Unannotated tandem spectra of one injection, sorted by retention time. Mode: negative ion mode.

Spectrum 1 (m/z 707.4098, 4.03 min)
strong (>30%): 61.9875 181.0556 185.0541 242.0453 249.1144 267.0873 277.1314 286.0426 314.0805 327.9684 367.1732 423.9670 425.2701 427.2750 428.2865 438.0640 445.0774 447.2087 456.2466 488.3026 576.2661 705.2147

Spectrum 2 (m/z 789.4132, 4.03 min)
strong (>30%): 707.3584
medium (5-30%): 200.0291 310.8338 318.0003 388.0897 425.2759 447.2621 488.0294 507.9516 523.0269 557.3337 568.0541 576.2762 594.9388 604.1986 625.1055 629.0293 645.8895 663.3743 707.0109 729.0809 729.3428

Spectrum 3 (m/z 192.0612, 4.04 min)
strong (>30%): 44.0140 59.0146 61.9854 88.0368 90.9856 94.0308 95.0309 102.0353 104.0495 120.0468 135.0397 148.0471 149.0525 163.0545 164.1167 174.0176

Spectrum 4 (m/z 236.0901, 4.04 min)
strong (>30%): 119.0327 147.0298 192.0490
medium (5-30%): 41.9960 59.9750 61.9865 65.9993 70.9820 80.9656 88.0025 92.0234 95.0241 96.0198 98.0255 122.0459 136.0016 148.0385 150.0338 162.0476 174.0398 190.0425 191.0474

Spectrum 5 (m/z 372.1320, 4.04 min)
strong (>30%): 61.9887
medium (5-30%): 59.0136 117.0403 122.9791 127.0375 129.9302 130.0487 144.0764 174.9940 176.0366 184.0577 209.0833 211.0406 216.0451 267.2598 272.1270 284.0807 294.2171 312.2256 323.9802 344.8527

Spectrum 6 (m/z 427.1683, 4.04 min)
strong (>30%): 59.0157 61.9876 83.0130 100.0449 120.0083 123.9676 142.0543 145.0361 186.0727 204.0863 206.0121 285.0692 367.3378
medium (5-30%): 55.0169 80.9656 95.0309 99.0047 111.0054 122.0226 122.9776 151.0355 155.0829

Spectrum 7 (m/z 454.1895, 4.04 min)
strong (>30%): 61.9887
medium (5-30%): 125.0244 144.0645 188.0948 290.1216 446.1725
weak (<5%): 45.9994 100.0365 127.0359 142.0694 184.0615 246.1116 248.0997 370.1523

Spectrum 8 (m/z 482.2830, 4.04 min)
strong (>30%): 61.9876 88.0368 240.1276 261.1201 283.1317 320.9821 408.1680 446.1695 454.3339
medium (5-30%): 72.0050 82.0300 91.0299 127.0850 139.0024 150.0234 159.0171 164.0699 172.0857 181.9949 183.0619 184.0005 194.0993

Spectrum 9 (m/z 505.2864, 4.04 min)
strong (>30%): 61.9898
medium (5-30%): 59.0136 63.9625 87.0283 112.9534 114.9712 117.0190 123.9754 126.9013 145.0361 157.0192 164.0717 185.9902 188.9727 201.0501 223.1062 230.0741 240.1297 242.1177 246.0675 261.1155 327.1802

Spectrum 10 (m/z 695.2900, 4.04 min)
strong (>30%): 61.9887 80.9189 124.0099 140.9843 231.1134 238.0828 297.0877 304.9531 306.8678 311.1662 366.0622 380.9639 383.9099 395.0308 415.2022 446.9386 447.3398 514.9597 627.2230 635.2164 659.2081 677.2294

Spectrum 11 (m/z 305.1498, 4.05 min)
strong (>30%): 61.9887 75.0061 78.9201 81.0339 84.0134 87.0074 88.0447 99.0061 112.0412 115.0496 116.9566 125.0417 134.0356 144.0376 146.9616 154.9429 157.0615 182.9212 199.0228 214.0564

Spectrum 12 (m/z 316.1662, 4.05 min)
strong (>30%): 57.9753 59.0146 61.9876 94.9843 116.0708 143.1249 200.1326 256.2381
medium (5-30%): 44.9984 60.0142 80.9606 89.0232 99.0634 100.9974 102.0097 110.0244 113.0341 126.0558 129.9606 136.0344 139.0604 145.0665

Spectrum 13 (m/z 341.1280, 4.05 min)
strong (>30%): 157.0579 201.0860 281.2525
medium (5-30%): 41.9978 59.0168 61.9843 79.9559 81.0327 83.0501 94.9789 98.9502 110.0303 111.0794 112.9818 115.0435 116.0693 119.0373 119.9698 139.0471 198.9852 243.1706 256.2336

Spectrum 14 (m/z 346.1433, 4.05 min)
strong (>30%): 122.9729 124.9710
medium (5-30%): 59.0179 61.9854 79.9572 81.9550 82.9580 94.9816 96.9751 109.0111 113.0326 115.0420 123.9692 126.0100 130.0503 132.9867 141.0645 143.0761 144.0780 147.0400 154.0329 155.0811

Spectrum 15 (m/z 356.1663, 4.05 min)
strong (>30%): 61.9876 72.0074 80.9656 84.0559 86.0231 95.0172 102.0168 116.0435 117.0190 124.9632 129.0219 130.0840 134.0503 147.0383 152.0008 152.9951 155.0426 157.0861 162.0565 168.9734 180.0078 197.1419

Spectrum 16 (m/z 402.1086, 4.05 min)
strong (>30%): 61.9898
medium (5-30%): 62.9216 78.9189 85.9983 89.0311 94.9789 136.0525 140.0282 143.9044 152.0025 154.9569 156.0329 162.0350 163.0419 176.9608 177.9717 181.0161 184.0615 196.9585 198.0012 324.2306 366.1455

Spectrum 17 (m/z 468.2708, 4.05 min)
strong (>30%): 41.9996 66.0119 83.0117 89.0258 99.9297 124.0036 126.9061 130.0872 134.0617 145.0581 152.9969 165.0398 166.0596 183.0714 189.9863 198.0288 225.9955 227.1038 228.0048 239.0139 243.1706 373.1975

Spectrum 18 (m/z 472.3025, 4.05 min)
strong (>30%): 78.9164 84.0456 98.0214 101.0214 115.9981 119.9759 120.8874 124.0083 141.0211 145.0293 151.0062 154.0625 159.0242 162.0708 165.9636 183.0771 187.1073 201.0561 207.1331 308.0481 322.0556 454.2620

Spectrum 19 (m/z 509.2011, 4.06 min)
strong (>30%): 446.1725
medium (5-30%): 59.0168 71.0104 80.9151 116.9384 121.0605 122.0350 122.9745 124.0067 150.0579 150.9664 170.0804 181.0293 191.0202 192.9908 246.9500 285.0669 322.0581 345.0955 350.9443 427.1069 472.1573

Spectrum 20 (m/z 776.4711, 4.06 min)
strong (>30%): 446.1962 776.4658
medium (5-30%): 124.9663 180.1021 217.0005 224.0644 287.0253 287.1944 316.1088 343.0206 422.1637 427.1098 430.0890 431.8510 457.2441 460.0521 460.7094 465.0935 470.7903 509.3116 516.3607 520.2094

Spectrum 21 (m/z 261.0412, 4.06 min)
strong (>30%): 96.9626
medium (5-30%): 59.0125 71.0139 79.9559 85.0276 89.0218 101.0341 113.0221 130.0855 163.0221 181.0784 200.9763
weak (<5%): 61.9865 66.0358 80.9643 83.0527 108.0405 115.0525 116.9505 119.0510 134.9890 140.9676

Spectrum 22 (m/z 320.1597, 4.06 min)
strong (>30%): 61.9887 98.9473 100.9324 124.0051 248.1373 257.1521 276.0868 290.1334
medium (5-30%): 42.0014 59.0114 66.0358 71.0104 86.0166 96.9543 100.0393 112.0367 115.9845 116.9277 130.0839 133.9526 137.0048 138.0546

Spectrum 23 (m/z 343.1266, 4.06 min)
strong (>30%): 59.0157 61.9853 83.0501 121.9915 130.0888 201.0321 255.0808 283.2616
medium (5-30%): 75.0280 81.0326 85.0263 86.9916 97.9601 111.0557 113.0236 151.0510 203.0876 212.0748 228.1851 281.2147 283.1173 299.2326

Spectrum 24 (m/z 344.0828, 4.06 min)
strong (>30%): 122.9744
medium (5-30%): 79.9572 94.9788

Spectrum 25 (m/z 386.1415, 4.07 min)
strong (>30%): 122.9760
medium (5-30%): 59.0103 61.9842 75.0110 79.9622 80.9631 85.9983 91.0593 94.9788 100.0435 101.0157 119.0342 120.0328 126.0257 130.0583 137.9852 142.0475 156.9786 164.0735 165.0722 228.0089 288.0642

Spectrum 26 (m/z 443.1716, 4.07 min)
strong (>30%): 59.0146 61.9887 80.9631 100.0421 101.0171 102.0295 103.0227 114.9892 121.0403 122.9760 142.0107 159.0153 160.0501 164.0699 187.1053 221.0893 222.0202 301.0489 303.1225 317.1239 365.2236 380.2317

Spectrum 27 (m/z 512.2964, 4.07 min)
strong (>30%): 61.9898 291.1420 348.1040 359.1527 449.1575 451.3343 452.3350 468.2657
medium (5-30%): 44.0168 59.0135 153.0281 167.0479 169.0372 172.0580 266.0228 271.1471 272.0990 273.9427 282.0921 288.0761 373.2110 430.1004

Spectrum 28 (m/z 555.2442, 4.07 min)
strong (>30%): 61.9876 89.0205 288.0785 334.1460
medium (5-30%): 240.0164 312.0392 353.0639 355.9851 376.9887 381.2051 386.1488 387.0773 388.0677 390.0940 391.0966 395.1815 397.1030 413.0915 430.0829 449.1456 452.3170 481.3223

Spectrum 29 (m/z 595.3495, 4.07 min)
strong (>30%): 261.0518 357.0916 374.0585 430.0713 463.0105 513.1083 535.1129 535.5226 559.3561 593.4730
medium (5-30%): 78.9588 96.9737 98.0297 99.0438 122.9744 124.0129 151.9764 152.9916 415.2450 416.0472 423.1747 426.0357

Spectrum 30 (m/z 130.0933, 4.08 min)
strong (>30%): 41.9996 45.0003 66.0347 88.0394
medium (5-30%): 52.0214 57.9871 68.0506 68.9998 71.0163 72.0074 82.0669 84.0842 128.0707

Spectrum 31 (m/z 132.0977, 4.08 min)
strong (>30%): 71.0127 82.0695 104.9991 130.0952

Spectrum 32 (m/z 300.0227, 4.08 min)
strong (>30%): 78.9176
medium (5-30%): 96.9585
weak (<5%): 59.0157 61.9931 81.0352 85.0328 87.0086 100.9324 114.0613 130.0871 134.9156 150.0148 155.9275 163.0275 169.0372 174.9902 183.1018 185.0676 192.0704 198.0387 202.0376 224.0265

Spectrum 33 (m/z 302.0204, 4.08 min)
strong (>30%): 80.9176
medium (5-30%): 59.0125 78.9201 171.0144

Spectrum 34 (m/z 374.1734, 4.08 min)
strong (>30%): 59.0135 61.9887 71.0151 80.9138 82.0313 88.0433 90.0297 108.0171 109.0316 122.9729 124.9710 125.0715 126.0589 128.0293 130.0503 141.0694 143.9582 145.0377 152.0319 153.0385 185.0561 330.1328

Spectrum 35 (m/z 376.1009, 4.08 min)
strong (>30%): 111.0009
medium (5-30%): 57.9742 61.9887 130.0871 144.0662 154.9883
weak (<5%): 41.0001 50.0031 59.0135 59.9924 67.0158 80.9669 84.9861 94.9747 100.9352 108.0580 129.0777 135.0152 137.0064 141.0126 217.0107 358.0057

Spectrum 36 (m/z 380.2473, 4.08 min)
strong (>30%): 61.9876 102.0182 110.0745 111.0009 122.9791 133.0174 150.0389 154.0590 154.9918 159.0011 183.0980 196.0404 205.9959 225.1616 232.0970 248.0045 248.1306 282.0803 290.1358
medium (5-30%): 79.9547 80.9239 112.0204

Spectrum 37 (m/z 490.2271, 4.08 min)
strong (>30%): 41.9987 58.0042 59.0114 61.9865 87.0060 100.0435 103.0555 119.0357 122.9697 124.0145 128.0373 130.0839 140.0082 143.0794 147.0535 164.0681 269.1077 277.0637 283.1031 284.1042 299.1524 389.1758

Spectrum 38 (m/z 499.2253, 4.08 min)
strong (>30%): 61.9865 73.0294 78.9588 79.9547 80.9125 122.9791 125.0275 127.0374 137.0640 140.0298 145.0546 169.0518 187.0573 282.0779 303.2278 335.1332 381.2408 390.0330 417.1400 421.3208 439.3240 490.2145

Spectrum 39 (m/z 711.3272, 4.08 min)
strong (>30%): 171.0052 381.0432 483.2480 651.3405
medium (5-30%): 59.0157 117.0159 130.0791 153.0038 200.0073 232.1142 237.0949 240.0099 242.0804 282.0850 306.9908 322.0706 343.1636 348.1460 359.1420 360.1441 557.2941 591.0242

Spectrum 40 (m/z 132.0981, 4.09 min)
strong (>30%): 99.9466

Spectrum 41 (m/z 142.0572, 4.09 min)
strong (>30%): 41.0056 41.9996 59.0147 60.0153 68.0135 70.0309
medium (5-30%): 44.9985 55.0170 79.9572 80.9594

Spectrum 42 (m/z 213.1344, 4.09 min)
strong (>30%): 41.9978 59.0093 60.0175 72.0063 79.9522 114.0524 127.0455 130.0889 131.0958 140.0283 154.0312 169.0667
medium (5-30%): 41.0029 57.9775 61.9887 81.0340 81.9525 83.0502 86.0232 93.0319 97.0748 99.0495

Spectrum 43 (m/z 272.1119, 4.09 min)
strong (>30%): 130.0857
medium (5-30%): 59.0158 210.0640 212.0730
weak (<5%): 45.0022 61.9898 71.0152 72.0110 80.9657 81.9499 82.0657 83.0131 84.0818 98.9978 101.0285 110.0658 111.0025 126.9806 143.0829 153.9998 166.0724 170.0548

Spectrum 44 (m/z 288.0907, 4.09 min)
strong (>30%): 130.0873
medium (5-30%): 61.9887 226.0442
weak (<5%): 59.0114 125.9880

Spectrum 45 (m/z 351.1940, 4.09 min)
strong (>30%): 130.0889
medium (5-30%): 59.0147 89.0232 100.0380 101.0243 119.0328

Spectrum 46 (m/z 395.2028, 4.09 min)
strong (>30%): 78.9589 171.0072
medium (5-30%): 130.0889
weak (<5%): 59.0158 101.0285 119.0343

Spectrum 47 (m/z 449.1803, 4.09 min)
strong (>30%): 142.0493 247.0584 348.1123
medium (5-30%): 61.9865 85.0108 145.0260 187.0363 198.0586 217.0482 228.0771 282.0735 330.1050
weak (<5%): 42.0005 43.0000 78.9601 83.0207 100.0380 119.0312 126.0353 150.0390 154.0574 171.0183

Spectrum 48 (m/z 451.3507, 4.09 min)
strong (>30%): 83.0143 85.0095 100.0366 100.9367 142.0544 145.0175 150.0356 171.0752 186.0287 225.1534 229.9933 230.1403 247.0540 282.0853 288.0836 319.0742 333.2197 348.1201 361.0998 367.2599 407.1865 433.3127

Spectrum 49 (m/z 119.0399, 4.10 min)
strong (>30%): 59.0158

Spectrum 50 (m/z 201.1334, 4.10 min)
strong (>30%): 59.0125

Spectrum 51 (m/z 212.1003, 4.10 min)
strong (>30%): 130.0857
medium (5-30%): 59.0125 61.9876
weak (<5%): 64.9736 72.0468 77.0364 79.9547 80.9670 86.0219 87.0074 92.0518 93.0414 94.9775 97.0181 113.0491 120.9956 122.0304 124.0084 125.0717 126.0117 130.9430 150.0235

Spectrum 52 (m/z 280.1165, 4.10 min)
strong (>30%): 59.0136 100.0394
medium (5-30%): 83.0131 89.0219 101.0243 119.0343
weak (<5%): 58.0289 71.0140

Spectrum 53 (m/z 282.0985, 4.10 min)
strong (>30%): 150.0407
medium (5-30%): 108.0201 133.0159

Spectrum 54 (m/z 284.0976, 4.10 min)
strong (>30%): 61.9887
medium (5-30%): 150.0425
weak (<5%): 151.0443

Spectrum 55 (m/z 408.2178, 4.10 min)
strong (>30%): 187.1075
medium (5-30%): 143.1233
weak (<5%): 89.0232 260.0744

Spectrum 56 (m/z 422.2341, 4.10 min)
strong (>30%): 201.1220
medium (5-30%): 187.1094
weak (<5%): 130.0873 157.1320 200.0492 282.0900

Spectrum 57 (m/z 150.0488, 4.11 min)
strong (>30%): 42.0005 61.9898 66.0085
medium (5-30%): 60.0175 75.0147 78.9614 79.9698 92.0140

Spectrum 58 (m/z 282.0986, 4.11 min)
strong (>30%): 150.0425
medium (5-30%): 133.0143
weak (<5%): 108.0187

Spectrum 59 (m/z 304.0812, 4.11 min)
strong (>30%): 150.0373
medium (5-30%): 61.9898 107.0351 116.0678 133.0143 172.0250 204.0162
weak (<5%): 65.9982 80.0226 80.9189 82.0403 83.0284 89.0259 108.0216 149.0080 282.0876

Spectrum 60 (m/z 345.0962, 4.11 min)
strong (>30%): 61.9876 122.9777
medium (5-30%): 79.9585 123.9802
weak (<5%): 59.0147 94.9830 95.9855 130.0873

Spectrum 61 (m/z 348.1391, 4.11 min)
strong (>30%): 61.9898 124.0084 126.9077 175.0890
medium (5-30%): 41.9978 46.9970 58.0321 59.0125 74.0272 87.0612 112.0413 122.9746 141.0679 184.0502 232.1123 238.1176 244.1118 261.0953 274.1222 282.0758 286.1120 288.0025

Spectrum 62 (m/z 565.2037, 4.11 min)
strong (>30%): 282.0829
medium (5-30%): 150.0425

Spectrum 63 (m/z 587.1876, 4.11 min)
strong (>30%): 282.0853
medium (5-30%): 150.0442 304.0582
weak (<5%): 273.1179 455.1044 505.0553 511.1944 527.1592 585.2891

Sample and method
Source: Haliotis discus hannai
Acquired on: ABI Sciex 5600 TripleTOF
Preparation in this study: Hepatopancreas of three pooled abalones ground in liquid nitrogen, extracted with methanol:acetonitrile:water 2:2:1, dried and reconstituted; HILIC UHPLC (BEH Amide) on TripleTOF 6600, positive and negative mode.
Acclimation: 30 °C for 62 days
Treatment: 31 °C acute heat for 3 hours
Method: negative ion mode, HILIC
Material: hepatopancreas
Run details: chromatography: HILIC; Acquity UPLC BEH Amide (100 x 2.1mm, 1.7µm)
Title: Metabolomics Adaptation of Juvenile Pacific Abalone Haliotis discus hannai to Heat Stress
